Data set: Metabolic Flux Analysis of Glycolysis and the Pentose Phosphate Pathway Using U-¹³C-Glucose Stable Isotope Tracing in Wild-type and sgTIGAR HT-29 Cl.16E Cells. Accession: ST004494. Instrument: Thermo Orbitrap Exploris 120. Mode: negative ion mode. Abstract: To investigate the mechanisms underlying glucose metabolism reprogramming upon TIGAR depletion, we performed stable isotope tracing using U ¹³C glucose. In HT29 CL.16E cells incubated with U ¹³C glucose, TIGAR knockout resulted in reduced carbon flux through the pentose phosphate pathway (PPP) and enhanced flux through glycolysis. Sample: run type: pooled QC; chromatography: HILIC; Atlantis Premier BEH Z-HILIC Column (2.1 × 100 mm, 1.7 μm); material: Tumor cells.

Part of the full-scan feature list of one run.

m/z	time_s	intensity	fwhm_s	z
89.0244	169	1.0e8	1	-
88.0404	169	1.1e7	1	-
130.0874	170	3.0e6	22	-
146.0823	170	2.4e6	2	-
89.0244	170	1.2e8	2	1
80.9168	170	1.8e6	2	-
88.0404	170	1.6e7	3	1
318.0287	170	2.0e6	4	1
202.0788	170	1.9e6	4	-
218.1034	171	1.0e8	3	1
437.2140	171	6.9e6	2	1
303.0810	171	6.3e6	3	1
316.1209	171	4.5e6	3	1
330.1171	171	4.2e6	3	1
188.0453	171	3.6e6	5	1
130.0874	171	2.7e6	3	-
459.1960	171	2.4e6	2	1
89.0244	171	1.2e8	1	1
201.0381	171	5.5e6	5	1
187.0419	171	5.6e7	5	-
186.0456	171	1.5e7	5	1
146.0823	172	2.0e6	1	1
89.0244	172	1.1e8	2	-
146.9660	173	2.6e6	1	-
146.9660	174	2.9e6	2	-
89.0244	178	1.5e7	4	-
146.9660	179	2.5e6	5	-
141.0170	181	3.5e6	9	1
146.9660	181	2.7e6	2	-
141.0170	182	3.3e6	3	1
89.0244	184	7.7e6	2	1
116.0717	184	3.6e7	2	1
116.0717	186	4.2e7	3	1
89.0244	186	7.1e6	3	-
198.0748	186	2.6e6	6	-
116.0718	189	1.7e7	1	-
146.9660	190	2.9e6	6	-
87.0451	190	2.2e6	1	-
116.0717	191	1.0e7	5	1
114.0561	192	4.3e6	1	1
146.9660	192	3.2e6	6	-
114.0561	193	2.6e7	1	-
196.0591	193	1.9e6	1	-
89.0244	194	3.6e6	2	-
116.0717	195	4.4e6	8	-
114.0561	196	5.2e7	3	1
196.0591	196	2.4e6	3	-
114.0561	197	5.4e7	2	1
115.0594	197	2.9e6	5	-
141.0170	199	3.1e6	7	-
181.0698	200	5.6e6	1	1
180.0666	201	6.4e7	4	1
265.0442	201	2.1e7	3	1
383.1224	201	1.5e7	3	1
163.0401	201	4.2e6	4	1
405.1043	201	3.2e6	4	1
399.0963	201	2.8e6	3	1
262.0697	202	2.1e6	5	-
146.9660	202	4.7e6	6	-
146.0459	202	3.4e6	3	1
231.0235	202	2.4e6	3	1
116.0717	202	2.2e6	5	-
141.0170	203	3.0e6	5	-
134.8947	204	2.6e6	1	-
197.8079	205	3.5e6	2	-
195.8108	205	2.6e6	2	1
92.9280	205	2.1e6	1	-
160.8420	206	2.7e6	1	-
162.8391	206	2.5e6	1	-
217.0483	206	2.7e6	2	1
134.8947	206	2.2e7	2	-
165.8373	206	2.0e7	2	-
163.8403	206	2.0e7	2	-
136.8917	206	6.8e6	2	-
167.8344	206	6.6e6	2	1
135.8948	206	2.4e6	2	1
215.0328	207	7.9e7	2	1
367.1052	207	1.1e7	1	1
162.8424	207	8.2e6	1	-
92.9280	207	6.9e6	2	-
164.8395	207	6.4e6	1	-
283.0298	207	5.9e6	1	1
94.9251	207	4.8e6	2	-
319.0065	207	3.6e6	1	1
366.1088	207	2.6e6	1	1
166.8349	207	2.4e6	1	-
128.0353	207	3.2e6	1	-
130.8892	207	2.8e6	1	1
114.0561	207	2.0e6	4	-
89.0244	209	4.7e6	3	-
112.9856	209	4.8e6	1	-
128.0353	210	1.3e8	2	-
118.9926	210	3.3e6	2	-
136.8919	210	1.9e6	1	-
134.8650	210	3.0e6	6	-
218.1034	210	2.7e6	7	-
112.9856	211	8.1e6	6	-
118.9926	211	3.3e6	1	-
128.0353	211	1.5e8	3	1
132.8679	212	5.5e6	5	-
